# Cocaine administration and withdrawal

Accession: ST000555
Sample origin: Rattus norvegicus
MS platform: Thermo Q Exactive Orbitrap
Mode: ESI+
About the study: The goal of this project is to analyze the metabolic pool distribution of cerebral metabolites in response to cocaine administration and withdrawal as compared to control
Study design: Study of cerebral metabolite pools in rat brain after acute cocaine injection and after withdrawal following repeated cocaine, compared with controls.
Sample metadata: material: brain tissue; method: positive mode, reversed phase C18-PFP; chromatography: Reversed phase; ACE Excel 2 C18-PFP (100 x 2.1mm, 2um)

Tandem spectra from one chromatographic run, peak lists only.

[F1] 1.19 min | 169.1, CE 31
MZ: 152.2,151.1,150.2,141.1,140.3,137.1,124.1,123.1,109.2,107.2
Abundance: 14,100,17,82,10,6,10,13,6,6

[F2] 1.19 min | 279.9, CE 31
MZ: 271.3,262.1,251.2,250.3,221.2,213.8
Abundance: 19,100,4,13,10,3

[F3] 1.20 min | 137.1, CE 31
MZ: 137.0,119.1,118.3,109.2,108.1,101.2,100.2,95.1,90.1,81.2
Abundance: 100,49,17,16,10,14,31,25,15,34

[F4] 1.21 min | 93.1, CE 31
MZ: 75.1,57.1
Abundance: 100,12

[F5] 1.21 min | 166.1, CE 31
MZ: 166.2,150.2,149.1,148.1,147.1,138.2,124.1,123.1,120.1
Abundance: 9,6,100,8,3,5,13,7,10

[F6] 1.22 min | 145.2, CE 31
MZ: 127.1,103.2,99.2,86.1,85.1
Abundance: 46,4,3,6,100

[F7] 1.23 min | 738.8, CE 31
MZ: 729.4,701.2,684.4,664.8,592.7,591.3,576.4,575.1,541.2,354.4
Abundance: 26,100,22,44,51,52,27,22,23,25

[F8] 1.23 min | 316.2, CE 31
MZ: 298.1,154.1,137.1,119.2
Abundance: 13,89,100,3

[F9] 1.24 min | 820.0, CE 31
MZ: 779.7,770.1,739.5,737.6,728.6,698.7,604.7,597.6,495.1,327.2
Abundance: 100,55,59,48,35,60,36,39,31,61

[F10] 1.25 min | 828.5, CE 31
MZ: 773.8,751.5,649.1,648.0,502.8,501.7,486.5,421.6,339.5,324.7
Abundance: 32,19,20,21,37,30,100,25,61,30

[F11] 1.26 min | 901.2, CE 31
MZ: 851.0,651.7,646.7,627.2,577.8,546.4,494.2,448.0,440.9,327.0
Abundance: 95,52,53,92,62,72,39,100,61,58

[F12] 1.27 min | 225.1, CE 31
MZ: 208.0
Abundance: 100

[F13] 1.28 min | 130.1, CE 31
MZ: 84.0
Abundance: 100

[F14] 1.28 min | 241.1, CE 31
MZ: 241.2,224.1,223.1,213.2,197.2,196.1,168.2,144.1,128.1,84.1
Abundance: 7,5,4,5,9,100,4,16,31,23

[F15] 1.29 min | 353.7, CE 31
MZ: 347.0,346.3,344.8,343.7,336.2,335.2,334.5,330.8,225.1,156.1
Abundance: 23,23,36,31,100,64,26,48,21,88

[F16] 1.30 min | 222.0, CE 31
MZ: 206.1,205.2,181.0,177.1,176.1,175.2,125.1
Abundance: 7,5,15,39,100,7,11

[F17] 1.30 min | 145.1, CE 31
MZ: 127.1,103.1,99.1,86.1,85.1
Abundance: 46,5,3,6,100

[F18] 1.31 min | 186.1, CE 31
MZ: 169.0,140.1
Abundance: 100,24

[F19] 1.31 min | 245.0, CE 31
MZ: 113.2
Abundance: 100

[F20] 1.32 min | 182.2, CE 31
MZ: 165.1,136.1
Abundance: 100,17

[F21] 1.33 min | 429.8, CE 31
MZ: 413.1,412.2,411.1,370.2,353.2,341.0,294.0,186.1,162.1,137.2
Abundance: 41,36,58,31,40,100,67,73,72,19

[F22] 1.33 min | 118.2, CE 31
MZ: 100.1,76.1,72.1
Abundance: 100,3,22

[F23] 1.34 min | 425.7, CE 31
MZ: 418.3,416.9,416.1,408.4,407.4,406.0,382.6,296.2,223.0,182.0
Abundance: 20,34,52,33,47,36,22,29,100,24

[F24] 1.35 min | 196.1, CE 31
MZ: 196.0,179.0,178.0,164.0
Abundance: 26,6,100,4

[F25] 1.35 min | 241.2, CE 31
MZ: 241.2,213.3,197.1,196.1,168.2,144.1,129.2,128.1,98.1,84.1
Abundance: 7,5,11,100,5,18,3,28,4,25

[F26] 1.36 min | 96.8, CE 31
MZ: 79.0,69.1,68.2,55.3
Abundance: 43,100,27,8

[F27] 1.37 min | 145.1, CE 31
MZ: 127.0,103.1,86.1,85.1
Abundance: 46,5,7,100

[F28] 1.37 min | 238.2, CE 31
MZ: 221.2,220.1,202.1,194.1,192.1,178.1
Abundance: 10,100,3,25,8,4

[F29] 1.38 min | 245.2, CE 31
MZ: 215.1,214.1,203.2,176.1,175.1,172.2,158.2,157.1,127.1,115.1
Abundance: 10,91,7,7,100,8,25,95,7,35

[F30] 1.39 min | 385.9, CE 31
MZ: 250.1,134.1
Abundance: 100,6

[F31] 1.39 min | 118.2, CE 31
MZ: 100.1,72.2
Abundance: 10,100

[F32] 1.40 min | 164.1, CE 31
MZ: 164.1,147.1,146.1,145.1,137.0,135.1,134.0,132.0,118.0,107.0
Abundance: 20,18,29,15,33,15,57,100,31,56

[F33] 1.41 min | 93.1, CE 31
MZ: 75.1,57.2
Abundance: 100,13

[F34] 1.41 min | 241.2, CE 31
MZ: 241.1,223.2,222.1,213.2,197.1,196.1,168.1,144.1,128.1,84.1
Abundance: 6,5,3,7,12,100,4,15,29,24

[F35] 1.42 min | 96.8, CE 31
MZ: 88.1,80.9,79.2,69.2,68.0,55.1
Abundance: 4,30,65,100,19,44

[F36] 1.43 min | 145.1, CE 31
MZ: 127.1,103.2,99.2,86.1,85.1
Abundance: 46,5,3,6,100

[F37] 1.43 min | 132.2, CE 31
MZ: 86.2
Abundance: 100

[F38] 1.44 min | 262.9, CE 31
MZ: 245.1,243.9,236.2,231.0,217.2,216.0,203.2,187.0,173.1,132.2
Abundance: 46,26,13,36,10,13,20,11,11,100

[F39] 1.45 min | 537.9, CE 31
MZ: 406.9,406.2,245.0
Abundance: 35,10,100

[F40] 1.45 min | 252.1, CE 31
MZ: 243.6,235.0,234.1,229.2,220.7,206.0,192.1,188.1,162.1,136.1
Abundance: 8,13,100,57,11,57,15,7,31,37

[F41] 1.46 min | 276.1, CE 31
MZ: 258.2,145.2
Abundance: 22,100

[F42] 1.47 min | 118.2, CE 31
MZ: 100.0,72.1
Abundance: 3,100

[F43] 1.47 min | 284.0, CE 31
MZ: 152.1
Abundance: 100

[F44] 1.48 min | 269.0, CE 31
MZ: 137.1
Abundance: 100

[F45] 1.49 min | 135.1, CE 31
MZ: 89.2
Abundance: 100

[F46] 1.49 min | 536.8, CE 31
MZ: 401.0,269.0,268.4
Abundance: 4,100,13

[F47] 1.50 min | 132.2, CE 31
MZ: 86.2
Abundance: 100

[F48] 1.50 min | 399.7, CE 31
MZ: 389.5,382.3,381.2,379.9,367.9,352.4,343.3,328.2,327.3,267.9
Abundance: 24,81,100,28,33,23,24,27,29,69

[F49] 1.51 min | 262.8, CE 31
MZ: 245.2,244.0,231.0,219.2,217.0,216.1,204.1,203.5,172.9,131.1
Abundance: 31,20,43,34,21,32,100,14,44,15

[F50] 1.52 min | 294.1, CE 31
MZ: 276.2
Abundance: 100

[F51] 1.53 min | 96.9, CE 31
MZ: 79.4,69.1,68.1,54.9
Abundance: 30,100,45,37

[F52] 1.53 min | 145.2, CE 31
MZ: 127.0,103.1,99.1,86.1,85.1
Abundance: 52,5,4,6,100

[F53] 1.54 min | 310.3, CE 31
MZ: 214.2,213.1,195.0,126.0,116.1,98.2
Abundance: 6,100,30,16,10,4

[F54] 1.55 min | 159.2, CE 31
MZ: 141.0,117.2,100.1,99.2
Abundance: 20,10,64,100

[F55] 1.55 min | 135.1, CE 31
MZ: 89.2
Abundance: 100

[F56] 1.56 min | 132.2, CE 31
MZ: 86.2
Abundance: 100

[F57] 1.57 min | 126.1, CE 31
MZ: 109.1
Abundance: 100

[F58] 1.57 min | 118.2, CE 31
MZ: 72.1
Abundance: 100

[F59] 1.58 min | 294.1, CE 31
MZ: 276.1
Abundance: 100

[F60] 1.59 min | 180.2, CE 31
MZ: 180.1,163.1,162.1,152.3,138.2,137.0,135.1,134.2,133.1,110.1
Abundance: 51,46,55,9,20,100,28,25,20,26
